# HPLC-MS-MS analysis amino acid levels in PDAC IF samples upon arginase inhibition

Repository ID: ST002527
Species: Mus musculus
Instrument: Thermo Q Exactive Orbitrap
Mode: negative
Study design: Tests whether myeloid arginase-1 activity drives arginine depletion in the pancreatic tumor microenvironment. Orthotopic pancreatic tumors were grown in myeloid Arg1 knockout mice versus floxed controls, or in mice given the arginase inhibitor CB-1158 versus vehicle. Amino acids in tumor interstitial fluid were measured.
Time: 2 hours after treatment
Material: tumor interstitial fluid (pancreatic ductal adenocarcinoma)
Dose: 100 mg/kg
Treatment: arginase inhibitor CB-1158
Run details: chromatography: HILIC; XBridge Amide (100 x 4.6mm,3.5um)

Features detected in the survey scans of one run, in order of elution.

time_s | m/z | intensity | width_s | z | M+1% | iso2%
260 | 127.997 | 2.3e4 | 10 | - | - | -
261 | 155.874 | 3.8e5 | 20 | - | - | -
261 | 157.872 | 1.8e5 | 20 | - | - | -
261 | 247.810 | 9.9e4 | 17 | - | - | -
261 | 141.012 | 8.3e4 | 36 | - | - | -
261 | 115.921 | 5.6e4 | 27 | - | - | -
261 | 249.808 | 4.0e4 | 20 | - | - | -
263 | 235.954 | 7.3e4 | 23 | - | - | -
263 | 100.934 | 5.9e4 | 37 | - | - | -
263 | 157.901 | 4.8e4 | 19 | - | - | -
263 | 167.932 | 4.2e4 | 33 | - | - | -
263 | 190.884 | 4.0e4 | 27 | - | - | -
263 | 125.025 | 3.4e4 | 46 | - | - | -
263 | 119.073 | 3.1e4 | 22 | - | - | -
263 | 249.008 | 3.0e4 | 12 | - | - | -
263 | 162.839 | 2.9e4 | 26 | - | - | -
263 | 160.842 | 2.7e4 | 22 | - | - | -
263 | 119.032 | 2.6e4 | 12 | - | - | -
264 | 242.007 | 3.4e5 | 32 | 1 | 9 | -
264 | 360.715 | 1.7e5 | 38 | - | - | -
264 | 130.944 | 1.7e5 | 39 | - | - | -
264 | 163.841 | 5.1e4 | 29 | - | - | -
264 | 165.838 | 4.5e4 | 32 | - | - | -
264 | 193.087 | 2.8e4 | 61 | - | - | -
264 | 293.785 | 2.8e4 | 20 | - | - | -
264 | 268.031 | 2.5e4 | 12 | - | - | -
264 | 112.999 | 2.3e4 | 17 | - | - | -
264 | 186.847 | 2.2e4 | 12 | - | - | -
266 | 165.067 | 2.1e4 | 45 | - | - | -
267 | 181.051 | 7.5e4 | 19 | - | - | -
267 | 211.059 | 7.4e4 | 30 | - | - | -
267 | 281.043 | 6.8e4 | 16 | - | - | -
267 | 267.028 | 4.4e4 | 13 | - | - | -
267 | 126.900 | 4.3e4 | 33 | - | - | -
267 | 333.207 | 2.6e4 | 17 | - | - | -
267 | 144.111 | 2.0e4 | 7 | - | - | -
269 | 362.715 | 1.6e5 | 38 | - | - | -
269 | 188.952 | 1.0e5 | 46 | - | - | -
269 | 190.949 | 7.1e4 | 36 | - | - | -
269 | 227.033 | 6.8e4 | 33 | - | - | -
269 | 414.214 | 6.2e4 | 14 | - | - | -
269 | 308.062 | 4.9e4 | 14 | - | - | -
269 | 190.859 | 4.9e4 | 26 | - | - | -
269 | 171.078 | 3.9e4 | 39 | - | - | -
269 | 228.799 | 3.8e4 | 19 | - | - | -
269 | 209.082 | 3.4e4 | 29 | - | - | -
269 | 192.884 | 3.3e4 | 23 | - | - | -
269 | 214.033 | 2.5e4 | 14 | - | - | -
269 | 128.053 | 2.1e4 | 13 | - | - | -
270 | 202.051 | 8.6e4 | 30 | - | - | -
270 | 91.051 | 3.6e4 | 64 | - | - | -
272 | 130.992 | 8.8e4 | 35 | - | - | -
272 | 141.024 | 3.7e4 | 38 | - | - | -
273 | 111.961 | 3.9e4 | 52 | - | - | -
273 | 141.062 | 3.1e4 | 30 | - | - | -
273 | 149.025 | 3.0e4 | 39 | - | - | -
273 | 170.833 | 2.5e4 | 25 | - | - | -
275 | 110.976 | 1.3e5 | 55 | - | - | -
275 | 156.998 | 8.9e4 | 51 | - | - | -
276 | 197.808 | 3.0e5 | 36 | - | - | -
276 | 195.811 | 2.3e5 | 28 | - | - | -
276 | 189.862 | 6.8e4 | 23 | - | - | -
276 | 255.822 | 6.0e4 | 13 | - | - | -
276 | 257.819 | 5.8e4 | 14 | - | - | -
276 | 142.041 | 3.9e4 | 112 | - | - | -
276 | 192.856 | 3.1e4 | 20 | - | - | -
276 | 148.062 | 3.0e4 | 38 | - | - | -
276 | 119.039 | 2.9e4 | 30 | - | - | -
276 | 65.016 | 2.1e4 | 22 | - | - | -
276 | 336.911 | 1.9e4 | 12 | - | - | -
277 | 199.805 | 1.3e5 | 16 | - | - | -
279 | 243.899 | 3.3e5 | 13 | - | - | -
279 | 224.804 | 2.4e5 | 23 | - | - | -
279 | 259.813 | 1.7e5 | 32 | - | - | -
279 | 226.801 | 1.6e5 | 22 | - | - | -
279 | 261.813 | 1.5e5 | 30 | - | - | -
279 | 225.927 | 1.3e5 | 17 | - | - | -
279 | 245.895 | 1.2e5 | 13 | - | - | -
279 | 125.900 | 9.4e4 | 12 | - | - | -
279 | 216.880 | 8.7e4 | 14 | - | - | -
279 | 175.025 | 8.3e4 | 36 | - | - | -
279 | 318.738 | 6.4e4 | 19 | - | - | -
279 | 191.858 | 4.2e4 | 25 | - | - | -
279 | 138.056 | 4.0e4 | 40 | - | - | -
279 | 215.838 | 3.7e4 | 29 | - | - | -
279 | 184.927 | 3.5e4 | 14 | - | - | -
279 | 226.830 | 3.1e4 | 17 | - | - | -
279 | 209.118 | 2.1e4 | 19 | - | - | -
279 | 247.893 | 2.0e4 | 7 | - | - | -
279 | 193.854 | 2.0e4 | 10 | - | - | -
280 | 300.922 | 6.1e5 | 20 | 1 | 7 | -
280 | 316.739 | 1.3e5 | 20 | - | - | -
280 | 182.930 | 6.0e4 | 26 | - | - | -
280 | 61.020 | 5.0e4 | 7 | - | - | -
280 | 148.970 | 4.7e4 | 46 | - | - | -
280 | 353.074 | 4.2e4 | 12 | - | - | -
280 | 218.876 | 3.9e4 | 19 | - | - | -
280 | 280.200 | 2.2e4 | 9 | - | - | -
282 | 122.072 | 2.1e4 | 20 | - | - | -
283 | 129.061 | 2.9e4 | 9 | - | - | -
283 | 262.141 | 2.4e4 | 26 | - | - | -
283 | 89.038 | 2.3e4 | 26 | - | - | -
285 | 132.868 | 4.2e5 | 49 | - | - | -
285 | 288.157 | 1.4e5 | 30 | - | - | -
285 | 487.306 | 5.6e4 | 25 | - | - | -
285 | 256.971 | 4.7e4 | 14 | - | - | -
285 | 134.889 | 3.8e4 | 25 | - | - | -
285 | 119.025 | 3.3e4 | 58 | - | - | -
285 | 304.076 | 3.3e4 | 17 | - | - | -
285 | 268.779 | 2.6e4 | 22 | - | - | -
285 | 141.062 | 2.5e4 | 26 | - | - | -
285 | 157.044 | 1.7e4 | 17 | - | - | -
285 | 131.060 | 1.7e4 | 7 | - | - | -
286 | 134.865 | 3.0e5 | 49 | - | - | -
286 | 401.242 | 6.7e4 | 28 | - | - | -
286 | 243.180 | 2.3e4 | 14 | - | - | -
290 | 158.939 | 4.9e5 | 52 | - | - | -
290 | 136.863 | 1.2e5 | 49 | - | - | -
290 | 134.900 | 5.7e4 | 16 | - | - | -
290 | 136.899 | 4.8e4 | 20 | - | - | -
290 | 119.040 | 2.9e4 | 10 | - | - | -
290 | 172.106 | 1.9e4 | 9 | - | - | -
292 | 60.020 | 4.8e4 | 10 | - | - | -
292 | 156.945 | 2.7e4 | 32 | - | - | -
292 | 150.002 | 2.4e4 | 32 | - | - | -
292 | 213.186 | 2.0e4 | 19 | - | - | -
295 | 223.798 | 2.5e4 | 20 | - | - | -
295 | 66.010 | 2.1e4 | 23 | - | - | -
296 | 169.834 | 1.7e5 | 28 | - | - | -
296 | 167.837 | 1.4e5 | 26 | - | - | -
296 | 171.832 | 8.6e4 | 29 | - | - | -
296 | 62.985 | 3.8e4 | 39 | - | - | -
296 | 106.041 | 3.4e4 | 36 | - | - | -
296 | 144.111 | 2.5e4 | 9 | - | - | -
296 | 148.062 | 2.2e4 | 13 | - | - | -
298 | 161.914 | 8.3e4 | 35 | - | - | -
298 | 138.890 | 7.4e4 | 28 | - | - | -
298 | 235.992 | 4.9e4 | 16 | - | - | -
298 | 124.984 | 4.4e4 | 35 | - | - | -
298 | 158.871 | 4.0e4 | 48 | - | - | -
298 | 61.971 | 2.1e4 | 12 | - | - | -
299 | 132.900 | 4.1e5 | 29 | - | - | -
299 | 134.889 | 6.6e4 | 17 | - | - | -
299 | 134.890 | 4.9e4 | 20 | - | - | -
299 | 62.006 | 3.9e4 | 43 | - | - | -
299 | 221.801 | 2.0e4 | 13 | - | - | -
301 | 91.030 | 2.4e5 | 68 | - | - | -
301 | 109.004 | 6.4e4 | 69 | - | - | -
301 | 105.960 | 5.8e4 | 54 | - | - | -
301 | 130.095 | 2.4e4 | 12 | - | - | -
301 | 182.989 | 2.2e4 | 13 | - | - | -
302 | 160.912 | 3.3e5 | 45 | - | - | -
302 | 63.993 | 8.3e4 | 36 | - | - | -
302 | 61.990 | 8.0e4 | 26 | - | - | -
302 | 96.009 | 5.3e4 | 55 | - | - | -
302 | 254.015 | 5.2e4 | 75 | - | - | -
302 | 364.843 | 4.9e4 | 9 | - | - | -
302 | 62.001 | 3.8e4 | 22 | - | - | -
302 | 308.911 | 3.4e4 | 22 | - | - | -
302 | 119.040 | 2.7e4 | 7 | - | - | -
302 | 129.024 | 2.4e4 | 13 | - | - | -
302 | 321.850 | 2.3e4 | 12 | - | - | -
302 | 247.918 | 2.0e4 | 12 | - | - | -
304 | 248.973 | 1.5e5 | 62 | - | - | -
304 | 125.900 | 1.4e5 | 32 | - | - | -
304 | 263.016 | 7.6e4 | 19 | - | - | -
304 | 263.891 | 4.5e4 | 12 | - | - | -
304 | 236.873 | 4.0e4 | 13 | - | - | -
304 | 171.874 | 3.8e4 | 31 | - | - | -
304 | 337.824 | 3.1e4 | 13 | - | - | -
305 | 149.995 | 3.6e5 | 151 | - | - | -
305 | 159.965 | 2.7e5 | 22 | - | - | -
305 | 153.869 | 1.8e5 | 39 | - | - | -
305 | 155.866 | 1.1e5 | 38 | - | - | -
305 | 164.938 | 8.0e4 | 16 | - | - | -
305 | 287.002 | 4.1e4 | 62 | - | - | -
305 | 312.802 | 3.5e4 | 7 | - | - | -
305 | 198.908 | 3.2e4 | 13 | - | - | -
305 | 150.890 | 2.6e4 | 16 | - | - | -
305 | 220.899 | 2.5e4 | 7 | - | - | -
305 | 114.921 | 2.3e4 | 13 | - | - | -
306 | 158.912 | 3.5e5 | 43 | - | - | -
306 | 137.918 | 3.0e5 | 10 | - | - | -
306 | 143.992 | 2.7e5 | 45 | - | - | -
306 | 219.015 | 2.7e5 | 23 | - | - | -
306 | 187.040 | 6.2e4 | 17 | - | - | -
306 | 398.032 | 4.3e4 | 25 | - | - | -
306 | 370.762 | 4.0e4 | 6 | - | - | -
306 | 195.933 | 3.6e4 | 13 | - | - | -
306 | 269.809 | 3.6e4 | 6 | - | - | -
306 | 283.786 | 3.5e4 | 7 | - | - | -
306 | 217.880 | 2.7e4 | 6 | - | - | -
306 | 97.041 | 2.5e4 | 36 | - | - | -
308 | 92.928 | 7.4e5 | 6 | - | - | -
308 | 94.925 | 4.6e5 | 6 | - | - | -
308 | 134.944 | 3.5e5 | 9 | - | - | -
308 | 121.944 | 3.3e5 | 10 | - | - | -
308 | 118.970 | 3.1e5 | 10 | - | - | -
308 | 112.896 | 1.6e5 | 6 | - | - | -
308 | 254.968 | 1.5e5 | 7 | - | - | -
